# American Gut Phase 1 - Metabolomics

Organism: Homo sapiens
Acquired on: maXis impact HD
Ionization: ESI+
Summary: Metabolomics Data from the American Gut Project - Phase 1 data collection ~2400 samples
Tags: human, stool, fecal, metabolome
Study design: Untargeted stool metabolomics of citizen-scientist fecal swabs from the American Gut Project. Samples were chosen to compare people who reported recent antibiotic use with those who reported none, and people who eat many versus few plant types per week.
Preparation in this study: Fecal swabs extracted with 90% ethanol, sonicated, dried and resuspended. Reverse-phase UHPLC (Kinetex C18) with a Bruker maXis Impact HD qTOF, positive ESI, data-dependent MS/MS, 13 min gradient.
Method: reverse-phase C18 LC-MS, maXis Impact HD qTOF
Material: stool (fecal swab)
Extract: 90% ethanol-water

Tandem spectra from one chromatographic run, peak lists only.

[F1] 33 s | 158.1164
m/z: 98.030 98.058 112.109 113.112 116.975 125.003 133.014 133.974 135.939 141.954 142.054 142.123 151.959 158.117
INTENSITY: 8 8 49 11 9 35 11 9 9 8 13 47 11 100

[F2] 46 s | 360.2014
m/z: 89.056 111.040 120.080 149.060 166.085 166.147 167.095 182.079 195.119 204.934 226.114 240.130 266.064 302.132
INTENSITY: 8 8 100 19 90 12 15 12 93 9 9 10 8 10

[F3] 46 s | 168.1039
m/z: 104.057 120.079 121.083 122.084 132.052 150.064 166.086
INTENSITY: 3 34 100 4 4 3 3

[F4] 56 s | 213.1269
m/z: 89.059 121.031 121.070 133.086 162.007 166.088 169.078 170.079 177.105 190.107 195.068 195.122 196.122 202.107
INTENSITY: 43 7 7 27 12 8 6 5 6 7 9 100 15 7

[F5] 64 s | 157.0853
m/z: 106.028 106.985 110.073 125.008 128.071 157.082
INTENSITY: 10 11 5 9 6 100

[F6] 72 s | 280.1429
m/z: 93.059 116.069 117.062 119.048 120.065 120.079 136.075 137.080 179.076 181.102 234.061 241.068 263.110 270.090
INTENSITY: 6 66 5 6 5 7 100 19 6 6 6 6 5 5

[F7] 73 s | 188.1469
m/z: 84.078 86.095 114.972 128.107 129.111 131.117 145.135 146.134 146.959 159.013 159.974 163.937 177.018 181.954
INTENSITY: 7 21 8 100 17 6 96 11 6 8 7 6 7 22

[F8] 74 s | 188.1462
m/z: 86.096 121.964 128.106 128.945 129.110 145.132 145.929 146.958 149.050 159.031 163.942 164.937 177.960 181.947
INTENSITY: 33 7 50 8 10 100 8 8 9 10 10 8 8 19

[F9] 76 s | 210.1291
m/z: 137.108 151.028 163.115 165.138 192.099 193.090 199.019 205.039 207.866
INTENSITY: 46 28 44 47 40 33 100 53 40

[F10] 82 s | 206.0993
m/z: 115.057 118.064 130.064 140.054 142.066 143.071 144.077 145.082 146.059 147.061 159.092 178.051 188.070 189.071
INTENSITY: 4 21 4 2 5 7 6 3 27 3 6 3 100 7

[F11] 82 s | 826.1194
m/z: 144.083 188.072 205.102 255.144 265.094 475.886 540.000 622.030 623.003 623.036 624.029 640.983 644.003 703.119
INTENSITY: 16 42 22 11 11 12 10 100 11 9 13 9 16 9

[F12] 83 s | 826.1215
m/z: 143.079 146.056 147.066 168.009 188.069 189.070 205.099 206.094 251.182 389.151 475.985 613.596 622.030 623.026
INTENSITY: 12 10 12 9 21 12 26 15 11 9 7 7 100 10

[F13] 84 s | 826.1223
m/z: 146.063 188.069 205.094 206.093 291.938 351.958 414.991 477.995 540.010 541.013 558.001 622.027 623.028 747.014
INTENSITY: 6 19 44 4 4 6 5 4 5 4 5 100 18 4

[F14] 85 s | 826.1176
m/z: 188.071 189.073 204.964 205.096 323.884 475.998 477.978 540.002 541.010 558.007 621.941 622.029 623.029 623.574
INTENSITY: 24 4 3 29 3 3 5 6 3 4 3 100 16 3

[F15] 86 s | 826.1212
m/z: 146.059 188.068 205.097 244.925 248.916 411.976 455.986 475.997 477.982 540.008 622.031 623.034 624.041
INTENSITY: 3 19 27 2 3 2 5 2 2 4 100 14 3

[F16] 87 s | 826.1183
m/z: 146.058 188.070 205.096 206.101 245.942 476.003 477.982 540.003 541.017 558.022 622.029 623.027 644.018 720.156
INTENSITY: 4 20 32 7 2 4 4 4 2 3 100 19 3 3

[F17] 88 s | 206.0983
m/z: 118.064 132.079 143.072 144.080 146.060 147.062 159.091 170.060 188.070 189.073 206.100
INTENSITY: 8 3 4 8 26 3 7 3 100 14 2

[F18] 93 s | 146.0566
m/z: 104.037 117.057 118.064 119.066 128.952 146.058
INTENSITY: 4 4 72 8 4 100

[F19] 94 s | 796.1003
m/z: 175.084 176.090 205.095 215.105 248.123 271.107 287.944 476.983 491.998 530.767 601.031 622.030 717.938 758.162
INTENSITY: 100 11 19 7 7 9 8 8 8 8 8 14 8 8

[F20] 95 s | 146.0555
m/z: 86.097 116.050 117.056 118.064 118.141 121.961 146.058
INTENSITY: 16 9 6 100 5 5 77

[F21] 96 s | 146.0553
m/z: 86.099 87.100 91.053 118.066 127.939 128.070 146.058
INTENSITY: 10 10 7 59 6 7 100

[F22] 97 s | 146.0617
m/z: 91.057 117.059 118.063 130.082 146.060
INTENSITY: 5 9 52 5 100

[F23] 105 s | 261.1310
m/z: 84.042 86.095 130.048 132.100 152.109 198.110 244.116 261.130
INTENSITY: 1 5 2 11 1 1 2 100

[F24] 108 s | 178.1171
m/z: 83.974 95.086 112.036 119.047 121.061 134.058 136.053 139.054 143.106 149.001 155.045 159.964 160.070 167.020
INTENSITY: 45 45 64 96 66 47 49 85 100 57 40 68 53 45

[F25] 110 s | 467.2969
m/z: 116.072 203.096 223.105 229.156 234.129 247.142 268.979 275.151 342.088 384.106 403.124 444.936 447.480 465.174
INTENSITY: 23 9 10 100 9 12 9 9 11 9 13 9 17 24

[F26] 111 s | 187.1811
m/z: 85.063 86.094 87.099 116.068 118.062 118.944 142.066 145.927 146.060 159.143 170.158 181.949 182.949 187.182
INTENSITY: 5 11 5 7 10 6 5 4 10 7 15 6 4 100

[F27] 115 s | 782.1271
m/z: 116.053 144.079 161.107 163.129 215.147 372.034 372.155 405.011 451.505 473.921 497.137 622.032 634.141 761.248
INTENSITY: 6 74 100 7 5 8 6 7 7 8 10 22 7 7

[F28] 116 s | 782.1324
m/z: 117.067 144.080 145.085 161.105 216.980 233.155 296.041 303.090 450.076 481.216 622.025 623.032 673.061 778.099
INTENSITY: 9 88 21 100 9 13 10 9 11 10 38 12 10 10

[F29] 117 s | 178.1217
m/z: 91.052 118.919 119.051 120.052 121.075 125.962 178.119
INTENSITY: 13 9 43 8 5 5 100

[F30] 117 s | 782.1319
m/z: 116.039 144.080 145.085 161.105 247.042 262.021 286.007 299.076 336.034 349.070 413.979 491.175 517.472 622.025
INTENSITY: 9 100 12 88 8 8 9 12 10 11 12 11 10 38

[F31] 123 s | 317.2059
m/z: 154.121 164.070 166.086 172.133 173.129 199.093 201.123 240.133 285.137 297.161 315.140 315.167 315.208 317.204
INTENSITY: 26 19 18 100 22 34 22 17 17 23 22 25 42 98

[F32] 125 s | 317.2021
m/z: 109.065 130.085 157.082 172.133 173.129 182.112 185.081 186.090 198.094 211.959 216.098 229.154 251.838 315.164
INTENSITY: 30 28 29 79 50 50 88 28 45 32 62 53 28 100

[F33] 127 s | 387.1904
m/z: 145.053 155.101 163.081 197.128 251.142 290.160 297.150 306.060 312.110 364.144 378.662 385.138 385.182 387.185
INTENSITY: 11 9 10 12 8 9 18 10 9 10 9 22 12 100

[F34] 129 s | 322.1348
m/z: 120.089 130.082 141.139 209.083 217.128 220.107 225.063 226.150 245.116 263.115 264.066 275.140 303.088 320.139
INTENSITY: 3 3 3 4 3 3 3 3 3 3 3 5 3 100

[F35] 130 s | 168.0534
m/z: 84.959 89.062 121.079 123.092 126.041 126.972 139.052 139.090 146.038 146.994 148.056 151.097 162.010 168.056
INTENSITY: 21 7 7 14 20 8 16 11 10 8 23 12 8 100

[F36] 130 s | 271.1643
m/z: 84.080 108.082 116.067 126.100 128.070 134.044 136.074 141.046 146.961 201.035 204.135 207.129 238.128 271.165
INTENSITY: 7 4 8 4 5 4 5 4 4 4 5 4 5 100

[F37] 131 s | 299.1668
m/z: 89.059 103.037 133.084 177.110 239.148 283.174 284.177 299.170
INTENSITY: 28 5 24 13 2 100 6 13

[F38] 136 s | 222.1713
m/z: 102.851 121.074 131.115 133.103 137.089 139.073 151.068 163.121 174.964 189.100 200.063 203.104 205.941 222.169
INTENSITY: 9 14 11 7 7 6 7 80 8 6 7 6 8 100

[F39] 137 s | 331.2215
m/z: 86.098 111.078 169.071 186.145 187.146 201.120 215.137 243.100 251.129 273.150 283.123 329.109 329.179 331.221
INTENSITY: 13 16 12 93 48 11 30 16 11 11 12 12 16 100

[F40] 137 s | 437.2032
m/z: 86.095 167.071 195.078 196.086 213.086 223.070 224.070 243.086 272.164 278.116 294.140 322.132 435.242 437.203
INTENSITY: 11 11 49 10 11 100 9 10 9 10 21 40 9 28

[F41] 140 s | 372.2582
m/z: 89.062 110.069 115.051 129.101 161.134 200.109 216.140 230.102 269.156 281.057 327.203 328.212 370.215 372.263
INTENSITY: 20 18 12 11 16 12 10 13 13 12 100 16 16 35

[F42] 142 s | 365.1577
m/z: 305.155 363.162 365.157
INTENSITY: 7 100 15

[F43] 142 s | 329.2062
m/z: 89.059 90.063 107.069 116.071 120.080 133.085 134.088 177.111 178.117 221.138 239.145 283.175 327.200 329.209
INTENSITY: 94 9 5 3 3 93 10 35 8 4 7 9 100 8

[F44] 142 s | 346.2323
m/z: 89.059 90.062 133.085 134.086 177.111 178.115 221.137 239.148 283.173 327.200 328.204 329.208 344.226
INTENSITY: 32 2 45 3 17 3 5 4 4 100 25 4 6

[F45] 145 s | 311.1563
m/z: 112.038 131.082 166.053 169.092 177.063 193.096 208.100 211.106 216.185 219.066 236.097 255.128 292.167 309.180
INTENSITY: 17 22 12 12 14 22 15 31 14 23 17 12 15 100

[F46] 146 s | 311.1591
m/z: 101.058 152.072 180.081 193.093 194.146 209.125 211.108 212.111 236.091 255.188 265.131 309.146 309.181 311.159
INTENSITY: 7 4 4 11 5 8 16 6 7 4 5 11 42 100

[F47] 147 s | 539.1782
m/z: 174.093 202.140 211.146 221.146 292.130 376.174 377.149 414.136 491.205 521.213 536.293 537.132 537.223 539.172
INTENSITY: 11 13 12 11 12 14 14 11 12 15 11 14 14 100

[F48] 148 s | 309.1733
m/z: 101.056 113.097 116.070 147.093 195.115 209.083 209.129 229.109 231.106 251.091 272.170 291.135 307.133 307.165
INTENSITY: 34 20 39 34 21 20 100 20 26 20 45 20 35 61

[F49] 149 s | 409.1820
m/z: 81.030 112.075 143.072 189.049 190.104 237.145 319.138 349.180 363.172 365.139 388.219 407.104 407.191 409.182
INTENSITY: 1 1 2 1 1 1 1 1 1 2 1 2 21 100

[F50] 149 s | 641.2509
m/z: 89.059 133.085 156.010 157.013 177.111 221.138 271.031 327.207 371.227 372.229 373.230
INTENSITY: 11 18 10 2 10 2 12 2 100 17 4

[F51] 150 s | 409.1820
m/z: 349.182 350.187 407.187 409.183
INTENSITY: 8 2 100 32

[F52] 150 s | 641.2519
m/z: 89.059 133.084 156.010 177.111 221.139 271.031 272.034 327.197 371.226 372.230
INTENSITY: 16 22 10 13 2 14 2 3 100 22

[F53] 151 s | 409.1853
m/z: 349.181 350.188 407.188 409.186
INTENSITY: 11 2 100 13

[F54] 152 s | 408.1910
m/z: 349.184 350.182 351.189 408.192
INTENSITY: 61 6 4 100

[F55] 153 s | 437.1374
m/z: 141.094 146.097 180.063 180.083 230.865 281.119 335.151 338.143 354.177 434.205 435.134 435.219 435.275 437.138
INTENSITY: 4 4 5 4 4 4 6 4 7 6 5 12 5 100

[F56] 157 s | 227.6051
m/z: 145.017 148.056 161.062 163.026 170.067 180.098 181.039 183.077 196.089 205.036 205.090 207.053 208.094 225.065
INTENSITY: 13 8 23 23 5 7 15 46 6 5 100 33 5 6

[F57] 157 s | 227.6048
m/z: 139.051 145.016 161.064 163.027 180.099 181.039 183.077 189.041 195.053 196.087 205.092 207.054 225.063 226.102
INTENSITY: 18 18 39 15 7 15 14 19 6 11 100 24 10 7

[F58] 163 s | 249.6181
m/z: 139.051 145.014 161.010 161.064 163.028 174.073 181.035 183.077 189.043 196.081 205.092 207.055 227.104 233.068
INTENSITY: 12 20 8 52 36 16 14 39 29 10 68 38 100 27

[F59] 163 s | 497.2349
m/z: 437.237 495.241 495.295 497.235
INTENSITY: 10 100 7 62

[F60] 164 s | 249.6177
m/z: 139.051 145.016 148.056 152.051 161.064 163.026 183.078 205.089 207.055 208.057 218.101 227.104 228.108 233.068
INTENSITY: 10 5 7 5 15 21 22 34 37 5 8 100 9 26

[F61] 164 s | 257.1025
m/z: 114.090 161.065 165.077 174.070 182.052 183.080 204.071 205.015 222.023 235.090 240.194 247.122 251.072 257.101
INTENSITY: 12 12 11 16 16 14 37 28 12 21 19 13 15 100

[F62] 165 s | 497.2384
m/z: 437.235 438.238 495.241 497.236
INTENSITY: 10 3 100 9

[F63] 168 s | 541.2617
m/z: 182.077 222.030 241.849 243.109 250.050 254.116 271.130 301.121 341.264 391.157 490.704 525.086 539.271 541.262
INTENSITY: 1 1 1 1 1 1 1 1 1 1 1 1 7 100

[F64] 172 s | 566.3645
m/z: 89.059 133.085 177.111 221.138 265.163 547.332 548.335 549.337 564.358 566.364
INTENSITY: 25 26 12 5 2 62 16 4 100 7

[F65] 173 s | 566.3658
m/z: 87.043 89.059 133.085 177.111 221.137 265.163 547.332 548.335 549.338 564.359 566.365
INTENSITY: 2 25 25 13 5 3 65 18 4 100 6

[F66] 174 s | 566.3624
m/z: 87.044 89.059 133.085 134.087 177.111 221.137 265.163 503.304 547.332 548.335 549.340 564.359 566.365
INTENSITY: 2 28 32 3 11 4 2 2 66 17 3 100 7

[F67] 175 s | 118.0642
m/z: 117.057 118.065 118.085
INTENSITY: 8 100 64

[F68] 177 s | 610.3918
m/z: 87.043 89.059 133.085 134.088 177.111 221.137 591.359 592.362 593.367 608.385 610.391
INTENSITY: 3 26 29 2 10 3 49 15 3 100 8

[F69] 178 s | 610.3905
m/z: 89.059 133.085 177.111 221.137 591.359 592.362 593.365 608.385 610.391
INTENSITY: 20 24 11 3 45 13 3 100 7

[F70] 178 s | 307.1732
m/z: 89.061 102.064 133.085 134.088 144.075 159.121 166.069 177.111 189.108 198.095 214.075 216.125 240.106 307.169
INTENSITY: 100 17 50 17 68 13 13 34 12 13 21 12 14 58

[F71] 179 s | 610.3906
m/z: 87.043 89.059 133.085 177.111 221.136 591.359 592.362 593.366 608.385 610.391
INTENSITY: 2 16 20 10 3 42 12 3 100 7

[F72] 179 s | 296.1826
m/z: 80.054 89.059 90.063 102.068 111.071 124.079 131.066 133.084 155.098 164.104 177.109 199.122 221.140 278.135
INTENSITY: 21 100 10 29 8 15 5 62 40 5 25 6 9 5

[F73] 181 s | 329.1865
m/z: 89.059 90.061 124.078 133.085 144.076 164.069 166.089 177.108 184.092 188.101 210.117 221.136 232.129 265.162
INTENSITY: 100 7 8 42 32 6 37 20 7 17 28 16 6 7

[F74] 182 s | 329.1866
m/z: 89.059 122.064 133.085 134.089 144.076 147.043 166.088 177.111 188.103 210.116 211.075 277.081 295.094 329.182
INTENSITY: 100 13 50 16 46 12 56 32 35 13 15 14 21 17

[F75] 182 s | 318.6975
m/z: 80.054 89.059 90.063 102.067 124.080 133.085 134.088 146.092 155.098 159.089 164.105 177.111 199.123 221.137
INTENSITY: 15 100 6 20 32 84 4 10 19 5 4 40 5 9

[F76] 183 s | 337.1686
m/z: 89.059 103.037 120.077 126.091 133.084 144.079 166.089 188.103 218.095 221.140 251.079 254.143 329.186 337.169
INTENSITY: 22 7 10 6 18 10 20 6 9 7 7 6 19 100

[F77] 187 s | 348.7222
m/z: 80.053 89.059 102.068 133.085 134.087 144.076 155.099 166.091 177.112 199.125 221.136 340.210 340.712 347.182
INTENSITY: 7 93 8 100 8 10 31 10 62 18 20 20 8 10

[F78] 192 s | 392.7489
m/z: 80.055 89.059 124.080 133.085 144.076 146.092 155.098 164.105 166.088 177.111 188.101 199.124 221.137 384.234
INTENSITY: 15 90 18 100 7 11 21 9 10 57 13 20 19 18

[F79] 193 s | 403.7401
m/z: 89.059 133.085 144.076 166.089 177.110 188.102 210.116 221.138 232.123 254.141 384.236 384.737 395.226 395.727
INTENSITY: 100 73 18 38 35 42 34 21 11 13 25 10 55 11

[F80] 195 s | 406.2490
m/z: 80.054 87.042 89.059 90.061 102.066 124.080 133.085 134.088 146.093 155.098 177.111 199.125 221.137 243.151
INTENSITY: 14 6 81 5 19 22 100 6 11 36 56 13 21 5

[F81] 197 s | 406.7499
m/z: 80.054 87.045 89.059 102.067 111.072 124.080 133.085 134.087 146.091 155.100 168.109 177.111 199.125 221.137
INTENSITY: 14 6 77 22 5 23 100 11 10 26 5 58 14 22

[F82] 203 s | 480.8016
m/z: 89.059 133.085 144.076 155.098 166.089 177.111 188.103 199.126 210.115 221.137 243.152 265.164 472.290 479.249
INTENSITY: 82 100 16 13 14 65 13 22 11 33 19 16 10 18

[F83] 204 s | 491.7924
m/z: 89.059 133.085 144.078 166.090 177.112 188.102 210.116 221.137 232.127 472.290 480.801 483.279 483.781 491.786
INTENSITY: 85 100 24 32 56 30 33 27 30 30 26 62 41 29

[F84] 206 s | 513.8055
m/z: 89.059 133.085 144.076 166.089 177.112 188.101 210.114 232.130 254.140 502.818 503.316 505.294 505.796 513.803
INTENSITY: 100 98 25 36 69 37 35 29 29 26 28 85 38 55

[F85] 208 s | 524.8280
m/z: 89.059 133.085 134.089 144.075 155.098 166.090 177.110 188.103 199.123 221.137 243.153 254.140 516.310 523.272
INTENSITY: 89 100 12 11 12 20 59 15 14 23 15 13 13 36

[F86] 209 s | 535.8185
m/z: 89.060 133.085 177.111 193.048 221.136 232.128 254.142 516.316 519.239 524.827 525.327 527.307 527.807 535.815
INTENSITY: 100 91 68 89 25 23 22 19 32 36 34 52 39 52

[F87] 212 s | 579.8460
m/z: 89.060 133.085 177.111 193.049 221.137 560.347 563.267 568.854 569.354 571.333 571.838 577.368 577.868 579.845
INTENSITY: 80 100 60 67 23 16 30 39 18 51 33 22 24 79

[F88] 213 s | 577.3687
m/z: 87.045 89.059 133.085 144.077 177.111 188.103 193.049 221.137 254.142 560.838 568.858 569.355 571.331 577.367
INTENSITY: 12 100 94 15 53 12 45 22 12 14 64 41 51 35

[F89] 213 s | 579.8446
m/z: 89.059 133.085 177.112 193.049 221.137 232.129 254.142 568.855 569.358 571.332 571.835 577.371 577.869 579.846
INTENSITY: 75 100 52 67 22 23 19 39 32 72 46 42 22 100

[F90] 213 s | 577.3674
m/z: 87.042 89.059 133.084 177.110 193.049 210.115 232.128 254.143 560.842 568.855 569.359 571.332 571.840 577.368
INTENSITY: 15 100 100 56 36 24 17 18 16 83 34 61 27 55

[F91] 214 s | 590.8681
m/z: 89.059 133.084 177.111 188.102 199.123 210.114 221.141 243.148 252.167 254.139 265.163 582.357 589.314 590.866
INTENSITY: 87 100 66 12 12 13 23 19 11 12 16 12 57 18
